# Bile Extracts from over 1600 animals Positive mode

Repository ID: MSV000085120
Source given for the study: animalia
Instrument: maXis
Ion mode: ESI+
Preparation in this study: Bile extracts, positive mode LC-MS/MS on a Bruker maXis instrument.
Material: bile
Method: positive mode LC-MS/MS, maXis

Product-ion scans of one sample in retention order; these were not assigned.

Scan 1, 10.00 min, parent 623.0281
Mz 133.1096 Int 105
Mz 165.1306 Int 86
Mz 175.1508 Int 92
Mz 216.9222 Int 209
Mz 221.1295 Int 104
Mz 226.9491 Int 175
Mz 256.0633 Int 114
Mz 265.2865 Int 100
Mz 339.2264 Int 163
Mz 393.9801 Int 155
Mz 476.0273 Int 99
Mz 477.8815 Int 136
Mz 540.0075 Int 430
Mz 620.3735 Int 135
Mz 621.4359 Int 122
Mz 621.5021 Int 151
Mz 623.0256 Int 999

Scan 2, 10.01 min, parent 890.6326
Mz 158.9659 Int 59
Mz 226.9543 Int 106
Mz 822.3005 Int 30
Mz 822.5038 Int 87
Mz 822.6413 Int 999
Mz 823.5342 Int 65
Mz 823.6359 Int 494
Mz 824.6503 Int 232
Mz 825.6571 Int 56
Mz 844.6263 Int 31
Mz 887.7657 Int 44

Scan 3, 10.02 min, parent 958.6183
Mz 158.9691 Int 96
Mz 216.9272 Int 36
Mz 226.9500 Int 124
Mz 294.9341 Int 60
Mz 822.4165 Int 69
Mz 822.4923 Int 40
Mz 822.6466 Int 999
Mz 823.5344 Int 66
Mz 823.6409 Int 704
Mz 824.6080 Int 94
Mz 824.6595 Int 182
Mz 825.6474 Int 86

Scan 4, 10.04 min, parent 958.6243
Mz 158.9628 Int 62
Mz 226.9560 Int 130
Mz 822.4594 Int 75
Mz 822.5036 Int 72
Mz 822.6445 Int 999
Mz 823.5184 Int 50
Mz 823.6432 Int 540
Mz 824.6438 Int 201
Mz 825.6683 Int 52

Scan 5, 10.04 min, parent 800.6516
Mz 247.2397 Int 43
Mz 252.2221 Int 57
Mz 252.2682 Int 173
Mz 253.2485 Int 36
Mz 264.2673 Int 999
Mz 265.2720 Int 401
Mz 266.2746 Int 34
Mz 282.2833 Int 150
Mz 356.3449 Int 78
Mz 590.5939 Int 69
Mz 602.5809 Int 165
Mz 603.5944 Int 93
Mz 620.6003 Int 90
Mz 642.8099 Int 55
Mz 665.5053 Int 34
Mz 667.5142 Int 52
Mz 782.6278 Int 35
Mz 782.6640 Int 31

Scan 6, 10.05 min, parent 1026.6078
Mz 104.9907 Int 47
Mz 158.9671 Int 124
Mz 165.0244 Int 44
Mz 226.9524 Int 189
Mz 294.9326 Int 56
Mz 822.5090 Int 113
Mz 822.6387 Int 994
Mz 823.5400 Int 87
Mz 823.6523 Int 999
Mz 824.2980 Int 51
Mz 824.6470 Int 180
Mz 825.6655 Int 56
Mz 844.6116 Int 177
Mz 845.6149 Int 61

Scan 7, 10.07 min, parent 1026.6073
Mz 158.9728 Int 54
Mz 226.9196 Int 56
Mz 226.9549 Int 189
Mz 294.9446 Int 51
Mz 541.1095 Int 61
Mz 685.4298 Int 50
Mz 822.4338 Int 60
Mz 822.5368 Int 123
Mz 822.6467 Int 999
Mz 823.6458 Int 546
Mz 824.5728 Int 62
Mz 824.6275 Int 108
Mz 824.6729 Int 107
Mz 844.6147 Int 111
Mz 845.5635 Int 66
Mz 845.6013 Int 64
Mz 845.6411 Int 63
Mz 851.9700 Int 45

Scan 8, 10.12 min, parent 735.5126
Mz 158.9666 Int 97
Mz 222.9341 Int 47
Mz 226.9535 Int 205
Mz 236.0976 Int 51
Mz 252.2646 Int 63
Mz 287.1602 Int 56
Mz 315.2292 Int 126
Mz 349.2134 Int 52
Mz 350.3750 Int 112
Mz 601.9882 Int 52
Mz 666.5541 Int 52
Mz 667.5234 Int 999
Mz 668.5266 Int 413
Mz 669.5233 Int 118

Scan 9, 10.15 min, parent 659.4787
Mz 279.2095 Int 35
Mz 301.2034 Int 51
Mz 588.5076 Int 36
Mz 590.5378 Int 32
Mz 591.4929 Int 999
Mz 592.3508 Int 38
Mz 592.4830 Int 378
Mz 593.4965 Int 109

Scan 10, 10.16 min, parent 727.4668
Mz 158.9510 Int 30
Mz 158.9696 Int 47
Mz 591.3054 Int 46
Mz 591.3669 Int 43
Mz 591.4984 Int 999
Mz 592.4487 Int 71
Mz 592.4963 Int 376
Mz 593.4693 Int 92
Mz 593.5093 Int 79
Mz 685.2891 Int 30
Mz 685.4371 Int 343
Mz 686.4413 Int 178
Mz 687.4489 Int 58
Mz 724.5199 Int 32
Mz 725.4717 Int 32
Mz 725.5702 Int 120

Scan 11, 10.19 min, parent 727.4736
Mz 158.9705 Int 90
Mz 250.2042 Int 56
Mz 591.3320 Int 61
Mz 591.4221 Int 216
Mz 591.4976 Int 999
Mz 592.5046 Int 425
Mz 593.4747 Int 149
Mz 593.5192 Int 91
Mz 685.3547 Int 113
Mz 685.4314 Int 412
Mz 686.3632 Int 79
Mz 686.4329 Int 236
Mz 725.4244 Int 50
Mz 725.5701 Int 77

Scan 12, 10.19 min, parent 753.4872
Mz 156.9847 Int 49
Mz 158.9662 Int 124
Mz 617.3775 Int 50
Mz 617.5085 Int 999
Mz 618.5120 Int 441
Mz 619.5176 Int 100
Mz 751.6120 Int 35

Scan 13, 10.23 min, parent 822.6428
Mz 158.9652 Int 265
Mz 187.0076 Int 27
Mz 226.9523 Int 160
Mz 283.2532 Int 32
Mz 617.5123 Int 188
Mz 618.5060 Int 128
Mz 820.6210 Int 35
Mz 822.6393 Int 999

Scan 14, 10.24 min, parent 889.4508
Mz 135.0020 Int 41
Mz 158.9667 Int 664
Mz 159.9716 Int 71
Mz 226.9529 Int 999
Mz 227.9611 Int 86
Mz 290.2196 Int 51
Mz 294.9366 Int 140
Mz 579.4953 Int 47
Mz 617.4955 Int 106
Mz 617.5332 Int 61
Mz 822.4731 Int 44
Mz 822.5451 Int 94
Mz 822.6512 Int 390
Mz 823.6411 Int 248
Mz 824.6534 Int 77
Mz 886.6794 Int 46
Mz 887.6091 Int 49
Mz 887.7610 Int 64

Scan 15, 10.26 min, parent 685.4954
Mz 167.0636 Int 33
Mz 225.0463 Int 45
Mz 239.0951 Int 50
Mz 359.0280 Int 57
Mz 361.0294 Int 43
Mz 615.4868 Int 41
Mz 617.5091 Int 999
Mz 618.5117 Int 355
Mz 619.5103 Int 65
Mz 682.5703 Int 32

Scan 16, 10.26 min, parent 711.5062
Mz 327.2332 Int 45
Mz 643.3896 Int 34
Mz 643.5239 Int 999
Mz 644.4307 Int 43
Mz 644.5250 Int 392
Mz 645.5284 Int 106
Mz 646.5513 Int 32
Mz 708.5468 Int 33
Mz 708.5862 Int 61

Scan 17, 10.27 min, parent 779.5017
Mz 158.9639 Int 161
Mz 241.1882 Int 60
Mz 323.2857 Int 55
Mz 643.3032 Int 67
Mz 643.4492 Int 159
Mz 643.5209 Int 999
Mz 644.5289 Int 566
Mz 645.4656 Int 65
Mz 645.5312 Int 142

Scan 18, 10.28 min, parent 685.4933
Mz 167.0610 Int 67
Mz 239.0949 Int 81
Mz 301.2120 Int 56
Mz 355.0595 Int 33
Mz 359.0243 Int 84
Mz 360.0197 Int 43
Mz 429.1016 Int 38
Mz 615.4948 Int 41
Mz 617.5070 Int 999
Mz 618.5066 Int 343
Mz 619.5131 Int 124

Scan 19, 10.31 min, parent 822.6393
Mz 158.9707 Int 286
Mz 160.0406 Int 56
Mz 226.9458 Int 126
Mz 617.4523 Int 114
Mz 617.5002 Int 196
Mz 618.4911 Int 115
Mz 819.7092 Int 42
Mz 822.6462 Int 999

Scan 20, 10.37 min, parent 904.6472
Mz 175.0397 Int 83
Mz 213.1342 Int 50
Mz 216.9277 Int 78
Mz 226.9565 Int 65
Mz 415.2894 Int 52
Mz 836.5171 Int 124
Mz 836.6559 Int 999
Mz 837.5869 Int 142
Mz 837.6805 Int 317
Mz 838.5984 Int 131
Mz 838.6816 Int 348
Mz 839.6029 Int 66
Mz 839.6752 Int 57
Mz 858.6390 Int 54

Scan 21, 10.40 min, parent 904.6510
Mz 216.9149 Int 48
Mz 226.9529 Int 58
Mz 506.3139 Int 31
Mz 835.9241 Int 30
Mz 836.4352 Int 36
Mz 836.6566 Int 999
Mz 837.4786 Int 41
Mz 837.5296 Int 58
Mz 837.6454 Int 472
Mz 838.5911 Int 64
Mz 838.6683 Int 247
Mz 839.6472 Int 51
Mz 858.6346 Int 50
Mz 858.6802 Int 50
Mz 859.6301 Int 40

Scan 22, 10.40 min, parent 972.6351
Mz 158.9652 Int 96
Mz 226.9585 Int 123
Mz 243.9358 Int 73
Mz 280.9909 Int 64
Mz 812.5334 Int 50
Mz 833.6184 Int 51
Mz 836.4875 Int 72
Mz 836.6650 Int 999
Mz 837.3466 Int 49
Mz 837.4989 Int 58
Mz 837.6674 Int 567
Mz 838.5689 Int 80
Mz 838.6614 Int 131

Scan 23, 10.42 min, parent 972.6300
Mz 120.9718 Int 38
Mz 171.0040 Int 39
Mz 175.0469 Int 47
Mz 176.0781 Int 41
Mz 216.9178 Int 61
Mz 226.9236 Int 57
Mz 226.9585 Int 89
Mz 311.9280 Int 37
Mz 836.3957 Int 51
Mz 836.4844 Int 67
Mz 836.6596 Int 999
Mz 837.4980 Int 52
Mz 837.5843 Int 122
Mz 837.6628 Int 636
Mz 838.6506 Int 132
Mz 839.6327 Int 45

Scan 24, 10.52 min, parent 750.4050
Mz 109.0863 Int 40
Mz 256.0925 Int 33
Mz 586.4237 Int 32
Mz 616.5557 Int 47
Mz 617.4307 Int 47
Mz 617.5079 Int 263
Mz 618.4835 Int 62
Mz 618.5251 Int 51
Mz 709.2014 Int 35
Mz 709.3790 Int 999
Mz 710.3889 Int 486
Mz 711.2908 Int 108
Mz 711.3849 Int 585
Mz 712.3749 Int 176
Mz 713.2935 Int 31
Mz 713.3494 Int 47
Mz 713.3987 Int 32
Mz 748.5885 Int 31

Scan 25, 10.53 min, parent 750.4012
Mz 270.9792 Int 31
Mz 616.4734 Int 46
Mz 616.5632 Int 67
Mz 617.4149 Int 30
Mz 617.5161 Int 165
Mz 617.5692 Int 45
Mz 618.5248 Int 78
Mz 693.3210 Int 37
Mz 693.3636 Int 39
Mz 694.3417 Int 39
Mz 709.3831 Int 999
Mz 710.2878 Int 79
Mz 710.3181 Int 96
Mz 710.3877 Int 393
Mz 711.2531 Int 71
Mz 711.3845 Int 632
Mz 712.3790 Int 156
Mz 713.3845 Int 35

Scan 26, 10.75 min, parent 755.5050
Mz 156.9922 Int 36
Mz 158.9657 Int 55
Mz 226.9485 Int 58
Mz 293.1976 Int 38
Mz 426.9640 Int 38
Mz 616.5653 Int 45
Mz 617.4674 Int 57
Mz 617.5214 Int 171
Mz 618.4810 Int 72
Mz 619.5290 Int 999
Mz 620.4313 Int 42
Mz 620.5109 Int 233
Mz 622.5271 Int 53
Mz 648.5268 Int 37
Mz 753.6205 Int 46

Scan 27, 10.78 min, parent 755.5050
Mz 134.9827 Int 34
Mz 158.9605 Int 70
Mz 433.2838 Int 34
Mz 617.4763 Int 38
Mz 619.4296 Int 127
Mz 619.5272 Int 999
Mz 620.3913 Int 65
Mz 620.4754 Int 172
Mz 620.5320 Int 453
Mz 621.5365 Int 128
Mz 621.5839 Int 37
Mz 688.6334 Int 36
Mz 753.6072 Int 47
Mz 753.7845 Int 43

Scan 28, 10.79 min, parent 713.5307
Mz 304.8999 Int 47
Mz 643.5409 Int 54
Mz 645.4216 Int 88
Mz 645.5444 Int 999
Mz 646.4604 Int 70
Mz 646.5445 Int 513
Mz 647.5156 Int 72
Mz 647.5529 Int 171
Mz 709.5585 Int 89
Mz 710.5934 Int 47

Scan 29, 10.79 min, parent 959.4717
Mz 135.0086 Int 67
Mz 158.9421 Int 85
Mz 158.9673 Int 209
Mz 226.9540 Int 999
Mz 227.0646 Int 56
Mz 227.9581 Int 108
Mz 264.2704 Int 62
Mz 294.9360 Int 223
Mz 308.0545 Int 50
Mz 362.9371 Int 59
Mz 583.3884 Int 50
Mz 821.6809 Int 65
Mz 822.6216 Int 63
Mz 823.6649 Int 67

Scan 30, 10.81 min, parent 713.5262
Mz 355.2490 Int 31
Mz 363.3091 Int 32
Mz 643.5173 Int 33
Mz 645.3544 Int 48
Mz 645.4753 Int 180
Mz 645.5388 Int 999
Mz 646.3993 Int 44
Mz 646.4363 Int 44
Mz 646.5460 Int 281
Mz 647.5567 Int 84
Mz 711.4323 Int 45
Mz 711.5450 Int 31
Mz 711.5947 Int 49

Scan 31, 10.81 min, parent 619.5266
Mz 199.0785 Int 144
Mz 289.8977 Int 203
Mz 289.9494 Int 191
Mz 329.0791 Int 146
Mz 331.9384 Int 236
Mz 373.9657 Int 230
Mz 393.9650 Int 330
Mz 413.9677 Int 185
Mz 455.9920 Int 326
Mz 475.9972 Int 365
Mz 477.9903 Int 402
Mz 539.9486 Int 273
Mz 540.0006 Int 999
Mz 541.0042 Int 259
Mz 557.9728 Int 203
Mz 558.0122 Int 431
Mz 619.5269 Int 712

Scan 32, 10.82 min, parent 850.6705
Mz 149.0515 Int 30
Mz 158.9426 Int 24
Mz 158.9676 Int 180
Mz 194.0197 Int 23
Mz 226.9257 Int 37
Mz 226.9530 Int 72
Mz 264.2247 Int 30
Mz 277.2524 Int 24
Mz 465.2668 Int 24
Mz 484.3203 Int 26
Mz 645.5222 Int 97
Mz 645.5621 Int 71
Mz 646.5111 Int 36
Mz 646.5400 Int 44
Mz 779.6226 Int 28
Mz 850.6761 Int 999

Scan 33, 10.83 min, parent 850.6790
Mz 158.9649 Int 68
Mz 190.0468 Int 17
Mz 226.9520 Int 47
Mz 227.9549 Int 14
Mz 355.0731 Int 16
Mz 484.3194 Int 27
Mz 509.1963 Int 17
Mz 594.4184 Int 18
Mz 619.5055 Int 15
Mz 645.5469 Int 34
Mz 646.5432 Int 62
Mz 850.6724 Int 999

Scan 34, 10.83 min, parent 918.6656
Mz 158.9402 Int 48
Mz 158.9665 Int 283
Mz 226.9537 Int 999
Mz 227.9514 Int 69
Mz 294.9460 Int 62
Mz 295.0135 Int 33
Mz 645.5638 Int 34
Mz 646.5248 Int 45
Mz 850.4214 Int 37
Mz 850.6750 Int 953
Mz 851.4775 Int 61
Mz 851.5492 Int 63
Mz 851.6675 Int 362
Mz 852.6027 Int 91
Mz 852.6402 Int 89
Mz 852.6928 Int 102
Mz 853.6879 Int 63
Mz 872.6737 Int 49

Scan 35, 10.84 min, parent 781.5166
Mz 158.9667 Int 138
Mz 187.0197 Int 47
Mz 396.3055 Int 48
Mz 463.3035 Int 48
Mz 640.9077 Int 47
Mz 643.5140 Int 49
Mz 645.0850 Int 52
Mz 645.5416 Int 999
Mz 646.5496 Int 354
Mz 647.5071 Int 88
Mz 647.5533 Int 88

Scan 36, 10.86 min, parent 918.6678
Mz 158.9651 Int 64
Mz 226.8860 Int 30
Mz 226.9516 Int 342
Mz 227.9405 Int 41
Mz 294.9329 Int 37
Mz 850.4563 Int 39
Mz 850.5042 Int 55
Mz 850.5552 Int 111
Mz 850.6776 Int 999
Mz 851.4512 Int 80
Mz 851.5139 Int 41
Mz 851.5828 Int 119
Mz 851.6801 Int 443
Mz 852.6800 Int 149
Mz 853.6075 Int 36
Mz 853.6628 Int 57
Mz 918.6721 Int 38

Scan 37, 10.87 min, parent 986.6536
Mz 158.9597 Int 60
Mz 226.9517 Int 367
Mz 227.9638 Int 53
Mz 294.9361 Int 49
Mz 698.5501 Int 37
Mz 836.7042 Int 44
Mz 850.4718 Int 71
Mz 850.5364 Int 39
Mz 850.6765 Int 999
Mz 851.6191 Int 152
Mz 851.6859 Int 441
Mz 852.6583 Int 152
Mz 852.6981 Int 153
Mz 853.6508 Int 95

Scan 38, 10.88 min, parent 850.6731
Mz 158.9649 Int 28
Mz 226.9527 Int 23
Mz 451.2957 Int 7
Mz 484.3020 Int 13
Mz 645.5576 Int 8
Mz 646.4955 Int 9
Mz 646.5317 Int 13
Mz 846.6274 Int 8
Mz 850.6725 Int 999

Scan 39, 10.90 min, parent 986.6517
Mz 156.9881 Int 35
Mz 158.9700 Int 93
Mz 226.9526 Int 245
Mz 359.0088 Int 31
Mz 850.4789 Int 59
Mz 850.5418 Int 91
Mz 850.6776 Int 999
Mz 851.5215 Int 62
Mz 851.6838 Int 649
Mz 852.5723 Int 33
Mz 852.6852 Int 120
Mz 853.6927 Int 39
Mz 872.6527 Int 37
Mz 873.6553 Int 48

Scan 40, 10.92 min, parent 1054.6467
Mz 158.9438 Int 54
Mz 158.9672 Int 60
Mz 226.9559 Int 428
Mz 299.0474 Int 60
Mz 355.0554 Int 57
Mz 362.9225 Int 56
Mz 392.9016 Int 59
Mz 576.9094 Int 60
Mz 850.6190 Int 219
Mz 850.6750 Int 999
Mz 851.5606 Int 69
Mz 851.6191 Int 277
Mz 851.6810 Int 338
Mz 852.6700 Int 163
Mz 853.6824 Int 86
Mz 872.5966 Int 85
Mz 872.6688 Int 167

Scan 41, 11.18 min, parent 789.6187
Mz 124.0889 Int 70
Mz 133.9805 Int 72
Mz 184.0747 Int 132
Mz 211.0946 Int 218
Mz 226.9482 Int 108
Mz 249.1143 Int 91
Mz 314.9811 Int 55
Mz 318.9909 Int 55
Mz 483.3292 Int 74
Mz 505.3419 Int 130
Mz 533.3234 Int 93
Mz 556.9766 Int 64
Mz 579.5250 Int 91
Mz 601.5173 Int 58
Mz 787.5021 Int 55
Mz 789.6248 Int 999

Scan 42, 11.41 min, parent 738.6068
Mz 158.9624 Int 39
Mz 286.9825 Int 30
Mz 367.2502 Int 69
Mz 439.0385 Int 31
Mz 670.6110 Int 999
Mz 671.4260 Int 34
Mz 671.5413 Int 66
Mz 671.6115 Int 522
Mz 672.6171 Int 149
Mz 674.5573 Int 43
Mz 736.5969 Int 33

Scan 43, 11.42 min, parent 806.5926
Mz 106.9714 Int 42
Mz 226.9525 Int 76
Mz 526.2524 Int 48
Mz 670.4532 Int 46
Mz 670.6118 Int 999
Mz 671.6149 Int 460
Mz 672.6074 Int 106
Mz 674.5654 Int 50
Mz 674.6021 Int 153
Mz 736.5631 Int 42
Mz 806.5874 Int 47

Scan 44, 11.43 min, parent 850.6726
Mz 135.0054 Int 71
Mz 217.1269 Int 56
Mz 226.9517 Int 186
Mz 230.0364 Int 68
Mz 644.6140 Int 55
Mz 670.5141 Int 71
Mz 850.6719 Int 999

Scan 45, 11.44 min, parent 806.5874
Mz 116.0761 Int 43
Mz 146.9860 Int 43
Mz 158.9255 Int 44
Mz 158.9444 Int 41
Mz 170.1606 Int 45
Mz 226.9375 Int 49
Mz 559.1156 Int 44
Mz 670.4496 Int 47
Mz 670.6011 Int 999
Mz 671.6036 Int 417
Mz 672.6140 Int 79
Mz 674.5484 Int 49
Mz 674.6138 Int 109

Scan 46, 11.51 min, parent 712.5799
Mz 224.9713 Int 30
Mz 375.2130 Int 31
Mz 644.4694 Int 103
Mz 644.5870 Int 999
Mz 645.4829 Int 89
Mz 645.5950 Int 449
Mz 646.6055 Int 126
Mz 647.5449 Int 132

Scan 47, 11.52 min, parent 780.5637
Mz 226.9569 Int 76
Mz 644.5557 Int 492
Mz 644.5930 Int 999
Mz 645.5953 Int 453
Mz 646.5837 Int 146
Mz 647.5354 Int 148

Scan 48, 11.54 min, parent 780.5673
Mz 137.9716 Int 43
Mz 644.4355 Int 65
Mz 644.5952 Int 999
Mz 645.4527 Int 55
Mz 645.5257 Int 119
Mz 645.5974 Int 461
Mz 646.5715 Int 92
Mz 646.6063 Int 149
Mz 647.5629 Int 201
Mz 648.5564 Int 59

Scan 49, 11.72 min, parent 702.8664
Mz 158.9637 Int 319
Mz 226.9541 Int 999
Mz 227.9619 Int 47
Mz 264.9423 Int 47
Mz 294.9403 Int 127
Mz 362.9261 Int 80

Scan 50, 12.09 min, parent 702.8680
Mz 158.9679 Int 377
Mz 226.9518 Int 999
Mz 227.9497 Int 57
Mz 294.9376 Int 115
Mz 298.0211 Int 31
Mz 362.9177 Int 61

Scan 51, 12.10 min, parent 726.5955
Mz 134.9964 Int 60
Mz 174.9643 Int 52
Mz 200.9614 Int 79
Mz 202.8932 Int 53
Mz 216.9473 Int 96
Mz 218.9308 Int 63
Mz 226.9536 Int 202
Mz 298.9922 Int 51
Mz 658.5178 Int 118
Mz 658.6078 Int 999
Mz 659.5392 Int 100
Mz 659.6193 Int 388
Mz 660.6236 Int 98
Mz 685.4328 Int 293
Mz 686.3770 Int 78
Mz 686.4431 Int 116
Mz 687.4406 Int 107

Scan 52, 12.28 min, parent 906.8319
Mz 158.9716 Int 93
Mz 226.9554 Int 999
Mz 227.9392 Int 37
Mz 227.9577 Int 41
Mz 239.0957 Int 31
Mz 283.0167 Int 31
Mz 294.9381 Int 102
Mz 362.9242 Int 280
Mz 430.9169 Int 292
Mz 498.8347 Int 32
Mz 498.9088 Int 44
Mz 566.8891 Int 32
Mz 603.5414 Int 72

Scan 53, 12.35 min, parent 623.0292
Mz 287.9495 Int 69
Mz 289.9440 Int 91
Mz 331.9577 Int 109
Mz 332.9530 Int 61
Mz 351.9518 Int 87
Mz 393.9687 Int 174
Mz 395.9680 Int 68
Mz 413.9621 Int 131
Mz 415.9707 Int 152
Mz 455.9864 Int 161
Mz 457.9869 Int 94
Mz 475.9925 Int 218
Mz 477.9862 Int 473
Mz 539.8803 Int 59
Mz 540.0046 Int 999
Mz 541.0092 Int 123
Mz 558.0131 Int 373
Mz 623.0295 Int 882

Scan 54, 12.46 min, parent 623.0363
Mz 289.9401 Int 75
Mz 291.9401 Int 74
Mz 331.9507 Int 110
Mz 351.9609 Int 121
Mz 353.9583 Int 67
Mz 393.9740 Int 234
Mz 395.9681 Int 55
Mz 413.9802 Int 137
Mz 415.9698 Int 185
Mz 455.9861 Int 239
Mz 475.9949 Int 263
Mz 477.9881 Int 416
Mz 478.9843 Int 53
Mz 540.0062 Int 999
Mz 541.0087 Int 123
Mz 558.0158 Int 337
Mz 559.0186 Int 56
Mz 623.0332 Int 931

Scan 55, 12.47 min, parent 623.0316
Mz 269.9406 Int 65
Mz 287.9475 Int 68
Mz 289.9453 Int 90
Mz 311.9510 Int 51
Mz 331.9535 Int 102
Mz 351.9610 Int 109
Mz 352.9508 Int 74
Mz 353.9573 Int 55
Mz 393.9691 Int 234
Mz 413.9800 Int 131
Mz 415.9767 Int 132
Mz 455.9880 Int 187
Mz 475.9946 Int 209
Mz 477.9857 Int 315
Mz 540.0056 Int 999
Mz 541.0126 Int 92
Mz 558.0159 Int 332
Mz 623.0312 Int 756

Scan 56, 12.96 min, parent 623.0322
Mz 269.9377 Int 52
Mz 289.9435 Int 63
Mz 291.9406 Int 54
Mz 331.9533 Int 124
Mz 333.9555 Int 42
Mz 351.9584 Int 80
Mz 393.9695 Int 221
Mz 395.9655 Int 54
Mz 413.9742 Int 123
Mz 415.9705 Int 131
Mz 455.9891 Int 200
Mz 457.9840 Int 59
Mz 475.9950 Int 217
Mz 477.9887 Int 360
Mz 540.0068 Int 999
Mz 541.0128 Int 109
Mz 558.0190 Int 346
Mz 623.0318 Int 929

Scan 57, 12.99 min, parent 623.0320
Mz 289.9423 Int 77
Mz 331.9537 Int 120
Mz 351.9601 Int 94
Mz 353.9560 Int 63
Mz 373.9641 Int 62
Mz 393.9728 Int 246
Mz 395.9667 Int 60
Mz 413.9783 Int 170
Mz 415.9720 Int 145
Mz 455.9875 Int 199
Mz 457.9869 Int 65
Mz 475.9959 Int 255
Mz 477.9885 Int 380
Mz 478.9845 Int 57
Mz 540.0067 Int 999
Mz 541.0098 Int 97
Mz 558.0157 Int 363
Mz 623.0323 Int 824

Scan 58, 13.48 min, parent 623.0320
Mz 125.9960 Int 50
Mz 289.9454 Int 109
Mz 331.9543 Int 108
Mz 351.9619 Int 88
Mz 353.9526 Int 66
Mz 373.9665 Int 56
Mz 393.9694 Int 223
Mz 395.9702 Int 55
Mz 413.9728 Int 152
Mz 415.9723 Int 169
Mz 455.9864 Int 206
Mz 457.9804 Int 67
Mz 475.9940 Int 230
Mz 477.9903 Int 407
Mz 540.0071 Int 999
Mz 541.0104 Int 137
Mz 558.0193 Int 334
Mz 623.0316 Int 903

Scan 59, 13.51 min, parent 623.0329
Mz 287.9486 Int 72
Mz 289.9449 Int 67
Mz 329.9590 Int 50
Mz 331.9499 Int 133
Mz 333.9513 Int 53
Mz 351.9621 Int 113
Mz 393.9691 Int 214
Mz 395.9684 Int 51
Mz 413.9737 Int 133
Mz 415.9721 Int 139
Mz 455.9856 Int 196
Mz 457.9864 Int 85
Mz 475.9972 Int 241
Mz 477.9888 Int 373
Mz 540.0065 Int 999
Mz 541.0107 Int 138
Mz 558.0197 Int 336
Mz 623.0297 Int 924
